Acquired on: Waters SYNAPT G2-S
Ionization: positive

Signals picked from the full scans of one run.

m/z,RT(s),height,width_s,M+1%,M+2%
149.958,828,4.2e2,20,-,-
240.393,828,3.8e2,36,-,-
162.939,828,3.2e2,44,-,-
127.457,828,2.9e2,31,-,-
235.872,828,2.8e2,23,-,-
262.858,832,1.7e3,51,-,-
223.909,832,1.6e3,32,-,-
279.865,832,1.5e3,55,22,-
135.993,832,1.2e3,51,-,-
303.884,832,8.9e2,39,-,-
246.863,832,5.2e2,44,-,-
155.962,832,4.7e2,52,-,-
151.946,832,4.5e2,39,-,-
220.927,832,4.2e2,24,-,-
210.409,832,3.9e2,36,-,-
100.933,832,3.9e2,36,-,-
325.872,832,3.5e2,62,-,-
297.876,832,3.3e2,28,-,-
233.880,832,3.2e2,28,-,-
232.869,832,3.2e2,20,-,-
305.865,832,3.1e2,39,-,-
263.874,832,2.8e2,20,-,-
308.861,832,2.8e2,31,-,-
271.907,832,2.8e2,24,-,-
171.421,832,2.8e2,28,-,-
193.946,832,2.7e2,20,-,-
235.399,832,2.7e2,28,-,-
336.862,832,2.4e2,20,-,-
411.757,836,1.3e3,39,31,-
234.864,836,1.3e3,35,-,-
276.886,836,8.6e2,52,-,-
226.394,836,3.8e2,35,-,-
128.971,836,3.4e2,51,-,-
179.939,836,2.9e2,24,-,-
347.820,836,2.6e2,55,-,-
131.963,841,8.3e2,55,-,-
219.930,841,7.6e2,55,-,-
210.942,841,5.5e2,67,-,-
193.951,841,4.2e2,36,-,-
261.920,841,4.0e2,28,-,-
263.906,841,3.9e2,35,-,-
124.977,841,3.7e2,47,-,-
295.872,841,3.4e2,36,-,-
205.914,841,3.0e2,31,-,-
453.785,841,2.9e2,51,-,-
174.128,841,2.9e2,31,-,-
116.929,841,2.5e2,24,-,-
256.880,841,2.4e2,36,-,-
307.861,844,1.6e3,75,24,-
251.902,844,1.2e3,15,-,-
172.863,844,7.4e2,39,-,-
250.955,844,7.1e2,63,27,-
127.975,844,4.1e2,43,-,-
445.805,844,4.1e2,47,-,-
131.975,844,3.7e2,39,-,-
228.884,844,3.0e2,39,-,-
278.344,844,2.1e2,23,-,-
196.913,849,1.6e3,67,-,-
255.946,849,4.1e2,39,-,-
408.854,849,4.0e2,39,-,-
238.938,849,3.6e2,52,-,-
311.836,849,3.4e2,47,-,-
280.864,849,3.2e2,28,-,-
399.800,849,2.8e2,28,-,-
334.823,849,2.4e2,36,-,-
228.895,849,2.4e2,32,-,-
239.878,849,2.2e2,28,-,-
192.931,852,8.1e2,52,-,-
385.838,852,6.7e2,51,-,-
387.835,852,2.9e2,36,-,-
185.896,852,2.8e2,28,-,-
190.953,852,2.7e2,39,-,-
212.396,852,2.4e2,31,-,-
260.862,855,2.8e2,47,-,-
194.940,855,2.2e2,23,-,-
277.889,855,2.2e2,36,-,-
145.979,855,1.9e2,39,-,-
269.971,855,1.8e2,23,-,-
224.030,855,1.6e2,24,-,-
309.179,860,6.2e2,47,-,-
177.968,860,5.0e2,32,-,-
263.871,860,3.5e2,32,-,-
179.936,860,1.6e2,21,-,-
168.918,864,4.9e2,52,-,-
308.859,864,2.6e2,28,-,-
343.809,864,1.8e2,44,-,-
235.874,864,1.6e2,28,-,-
272.880,864,1.6e2,43,-,-
252.901,868,3.4e2,28,-,-
228.890,868,3.1e2,67,-,-
249.888,868,2.4e2,36,-,-
445.811,868,2.4e2,21,-,-
251.909,872,4.6e2,59,-,-
169.915,872,3.1e2,67,-,-
311.941,876,3.0e2,32,-,-
425.783,880,2.0e2,20,-,-
